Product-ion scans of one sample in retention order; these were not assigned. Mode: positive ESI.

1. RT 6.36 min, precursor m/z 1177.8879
> 339.268 14
> 357.279 100
> 358.282 54
> 359.286 7
> 375.290 34
> 376.293 9
> 767.583 5
> 785.594 24
> 786.597 13

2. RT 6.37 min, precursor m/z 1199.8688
> 413.266 43
> 414.270 12
> 415.282 100
> 416.286 26
> 417.289 4
> 433.293 12
> 807.575 16
> 808.579 9

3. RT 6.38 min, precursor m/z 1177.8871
> 339.269 7
> 357.279 100
> 358.283 28
> 373.274 6
> 375.289 17
> 376.293 4
> 785.593 11
> 786.597 6

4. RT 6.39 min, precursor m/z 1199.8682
> 413.267 100
> 414.270 31
> 415.282 70
> 416.285 18
> 433.293 8
> 807.575 10
> 808.579 5

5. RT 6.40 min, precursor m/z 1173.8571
> 339.268 6
> 355.264 11
> 357.279 100
> 358.283 23
> 373.274 14
> 375.289 15
> 783.579 7
> 785.593 7

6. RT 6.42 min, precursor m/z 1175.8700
> 339.268 9
> 355.263 9
> 357.279 100
> 358.282 27
> 359.287 4
> 373.274 16
> 375.290 17
> 376.292 4
> 783.575 6
> 785.591 8

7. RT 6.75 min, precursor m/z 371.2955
> 123.116 4
> 142.003 5
> 147.117 6
> 159.120 5
> 161.132 5
> 264.983 6
> 291.999 21
> 293.996 12
> 327.974 100
> 328.974 7
> 329.969 64
> 330.976 10
> 331.967 7
> 335.194 8
> 337.251 5
> 355.264 9

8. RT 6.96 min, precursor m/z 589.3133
> 126.945 8
> 180.100 29
> 223.071 12
> 299.140 51
> 300.140 13
> 303.171 9
> 464.218 7
> 485.359 7
> 486.369 16
> 487.390 5
> 489.330 9
> 490.316 6
> 492.319 12
> 507.341 13
> 509.351 6
> 587.288 5
> 589.314 100

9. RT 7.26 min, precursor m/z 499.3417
> 397.242 22
> 398.239 3
> 415.251 44
> 416.257 8
> 433.262 40
> 434.267 6
> 451.217 3
> 451.274 49
> 452.279 8
> 499.340 100

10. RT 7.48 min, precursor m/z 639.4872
> 321.210 22
> 322.216 6
> 339.221 89
> 340.223 19
> 357.231 100
> 358.236 17
> 375.241 36
> 376.245 7
> 639.487 25

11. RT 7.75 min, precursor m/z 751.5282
> 530.406 5
> 590.420 100
> 591.424 36
> 592.430 16
> 608.432 25
> 609.438 19
> 610.449 6
> 626.438 7
> 716.514 4

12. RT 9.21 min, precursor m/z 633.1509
> 195.095 2
> 223.064 4
> 225.062 6
> 267.003 2
> 267.997 2
> 282.054 3
> 285.018 2
> 287.011 3
> 300.060 2
> 301.060 2
> 343.017 2
> 355.073 2
> 356.074 4
> 357.065 9
> 358.073 2
> 359.025 3
> 360.030 3
> 631.445 2
> 633.150 100

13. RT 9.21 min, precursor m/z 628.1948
> 73.047 9
> 91.056 5
> 123.042 5
> 149.044 7
> 153.052 5
> 167.055 11
> 223.061 33
> 224.067 8
> 225.042 21
> 239.092 6
> 266.998 10
> 281.052 25
> 285.010 33
> 286.004 5
> 287.008 10
> 297.075 6
> 299.060 40
> 300.066 6
> 301.061 6
> 341.027 15
> 355.069 100
> 356.069 38
> 357.068 20
> 358.067 5
> 359.032 11
> 371.101 15
> 391.301 6
> 429.088 7
> 445.121 5
> 625.321 5
> 625.390 4

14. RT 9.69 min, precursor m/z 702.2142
> 223.063 29
> 225.042 25
> 267.001 15
> 281.054 16
> 282.057 12
> 285.011 19
> 286.012 11
> 287.007 7
> 297.081 12
> 299.061 69
> 300.067 9
> 339.145 7
> 341.017 38
> 342.013 10
> 343.025 7
> 345.139 7
> 355.069 100
> 356.068 31
> 357.071 30
> 359.033 26
> 371.098 27
> 372.101 21
> 429.087 32
> 430.091 16
> 431.087 14
> 700.429 7

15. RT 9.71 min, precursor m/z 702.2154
> 147.064 10
> 149.046 11
> 167.058 9
> 181.046 8
> 184.888 9
> 207.036 9
> 209.076 8
> 223.063 41
> 225.046 10
> 227.125 7
> 281.053 10
> 282.052 8
> 284.809 8
> 285.007 28
> 286.012 8
> 297.081 9
> 299.060 28
> 300.061 12
> 341.019 15
> 342.024 10
> 355.070 100
> 356.073 20
> 357.069 16
> 359.028 25
> 360.026 23
> 371.103 26
> 385.179 8
> 429.092 17
> 430.086 9
> 445.116 9
> 447.114 8

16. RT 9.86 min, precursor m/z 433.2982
> 90.978 5
> 123.040 6
> 164.984 35
> 165.985 8
> 179.001 100
> 180.001 13
> 180.980 39
> 182.995 7
> 193.082 7
> 194.997 39
> 195.993 15
> 196.976 8
> 197.012 43
> 198.989 23
> 210.990 20
> 211.989 6
> 213.006 42
> 214.005 9
> 214.987 20
> 216.979 5
> 229.002 46
> 230.000 7
> 230.997 8
> 232.995 7
> 247.009 10
> 248.010 5
> 249.079 12
> 263.094 7
> 265.074 6
> 267.092 13
> 268.091 5
> 281.107 5
> 283.084 6
> 349.204 6
> 433.299 21

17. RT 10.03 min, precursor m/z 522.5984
> 184.889 5
> 522.598 100

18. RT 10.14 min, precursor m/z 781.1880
> 73.045 3
> 149.044 2
> 223.062 4
> 224.064 4
> 225.047 3
> 268.997 2
> 281.053 2
> 282.048 2
> 285.006 3
> 299.061 7
> 300.060 4
> 301.058 2
> 302.060 1
> 303.053 1
> 341.017 3
> 343.015 2
> 353.795 1
> 355.071 9
> 356.068 8
> 357.068 9
> 358.068 2
> 359.026 2
> 360.031 3
> 361.031 2
> 371.104 3
> 372.106 4
> 373.100 2
> 430.081 2
> 431.084 2
> 446.122 2
> 447.126 1
> 781.189 100

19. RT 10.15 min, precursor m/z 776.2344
> 73.048 7
> 147.068 8
> 149.044 13
> 167.057 8
> 221.085 4
> 223.062 37
> 224.060 8
> 225.046 7
> 226.044 6
> 266.998 21
> 281.051 24
> 285.010 21
> 286.008 5
> 287.006 6
> 297.082 9
> 298.087 4
> 299.061 49
> 301.058 11
> 341.016 23
> 343.016 6
> 355.070 100
> 356.071 41
> 357.067 16
> 358.069 8
> 359.029 37
> 360.031 13
> 361.033 5
> 371.100 24
> 372.102 18
> 373.099 11
> 415.036 7
> 429.090 20
> 430.093 9
> 431.087 9
> 445.117 10
> 446.126 5

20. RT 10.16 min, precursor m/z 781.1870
> 73.047 6
> 147.066 3
> 179.070 3
> 223.064 5
> 223.092 3
> 224.067 2
> 225.064 4
> 267.000 2
> 268.000 2
> 281.052 4
> 282.055 2
> 285.007 4
> 286.008 4
> 287.007 2
> 295.154 2
> 299.061 8
> 300.068 2
> 301.059 3
> 341.021 5
> 355.072 10
> 356.070 11
> 357.069 20
> 358.069 3
> 359.027 3
> 360.023 4
> 361.032 6
> 362.038 2
> 371.099 5
> 373.100 3
> 430.092 4
> 433.087 2
> 781.189 100

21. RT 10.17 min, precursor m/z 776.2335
> 73.047 8
> 149.045 17
> 223.063 42
> 224.061 15
> 225.049 8
> 267.000 9
> 281.048 24
> 284.813 8
> 285.011 14
> 286.012 7
> 297.087 32
> 299.059 50
> 300.064 19
> 341.019 25
> 355.071 100
> 356.069 43
> 357.067 25
> 359.029 25
> 360.030 20
> 371.102 33
> 372.099 16
> 373.105 6
> 381.296 8
> 415.028 9
> 429.094 19
> 430.087 22
> 431.088 14
> 445.123 8
> 447.117 8
> 773.596 9

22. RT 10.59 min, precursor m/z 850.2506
> 149.044 9
> 167.055 8
> 223.063 30
> 224.061 5
> 225.045 10
> 266.999 9
> 267.998 4
> 281.051 12
> 282.051 7
> 285.010 17
> 286.013 5
> 297.084 10
> 298.080 5
> 299.062 25
> 300.067 6
> 301.060 4
> 341.022 14
> 355.069 100
> 356.069 36
> 357.066 26
> 358.065 5
> 359.028 32
> 360.030 7
> 361.024 5
> 371.101 36
> 372.102 18
> 373.095 7
> 415.036 6
> 429.088 27
> 430.088 9
> 431.083 8
> 445.116 12
> 446.113 6

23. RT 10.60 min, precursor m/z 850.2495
> 149.044 4
> 221.085 4
> 223.063 22
> 225.045 6
> 266.995 6
> 281.054 14
> 285.007 16
> 299.060 21
> 300.064 5
> 341.016 16
> 342.016 6
> 355.069 100
> 356.070 24
> 357.068 22
> 359.028 16
> 360.032 7
> 371.100 30
> 372.101 9
> 373.097 5
> 415.034 5
> 429.089 22
> 430.092 6
> 431.088 5
> 445.115 7
> 446.117 5

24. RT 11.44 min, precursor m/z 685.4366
> 685.437 100

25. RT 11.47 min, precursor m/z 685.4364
> 685.436 100

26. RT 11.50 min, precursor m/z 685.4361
> 685.283 1
> 685.436 100

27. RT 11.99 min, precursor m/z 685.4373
> 90.976 5
> 137.061 4
> 158.964 8
> 226.951 5
> 369.182 5
> 682.386 5
> 683.626 6
> 685.437 100

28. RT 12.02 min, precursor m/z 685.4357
> 123.041 10
> 158.964 11
> 165.087 6
> 216.922 7
> 226.950 11
> 253.137 6
> 291.154 5
> 683.361 6
> 683.440 10
> 683.622 6
> 685.435 100

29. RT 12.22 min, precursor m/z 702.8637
> 90.976 5
> 158.963 25
> 226.951 100
> 294.939 5
> 362.928 12
> 430.914 5

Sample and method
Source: Acinonyx jubatus
Mass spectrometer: maXis
Preparation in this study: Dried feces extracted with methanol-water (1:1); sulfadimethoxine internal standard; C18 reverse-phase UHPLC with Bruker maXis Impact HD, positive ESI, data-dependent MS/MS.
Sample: treatment: diet change to new meat diet; method: C18 positive ESI maXis; time: DAY 1; health: healthy; material: feces
Project: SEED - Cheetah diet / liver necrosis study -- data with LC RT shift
